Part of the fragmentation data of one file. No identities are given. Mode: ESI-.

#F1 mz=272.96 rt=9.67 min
114.976;5 158.910;100 228.967;28

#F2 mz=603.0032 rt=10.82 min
241.076;4 323.172;100 377.065;7 441.053;32 470.119;11 483.023;31 560.064;58 585.060;23

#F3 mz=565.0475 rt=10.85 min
323.042;100

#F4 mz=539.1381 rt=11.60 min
503.245;100 504.241;21

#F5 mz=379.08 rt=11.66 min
161.096;28 178.952;74 179.963;11 221.064;14 250.774;9 262.890;5 280.928;5 341.115;100 342.156;40 343.213;69

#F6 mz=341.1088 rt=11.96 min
100.935;6 112.991;17 118.941;16 130.911;8 142.999;18 160.973;17 178.935;100

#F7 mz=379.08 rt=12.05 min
217.008;9 341.156;100 342.150;32 343.136;11

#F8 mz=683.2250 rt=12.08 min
341.149;100

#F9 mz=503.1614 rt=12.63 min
191.102;100

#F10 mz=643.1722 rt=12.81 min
303.147;12 321.134;7 479.147;24 497.263;10 539.189;33 625.200;100

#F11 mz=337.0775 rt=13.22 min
277.072;100

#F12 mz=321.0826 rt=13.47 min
175.036;36 303.139;100

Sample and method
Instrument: LTQ-FT
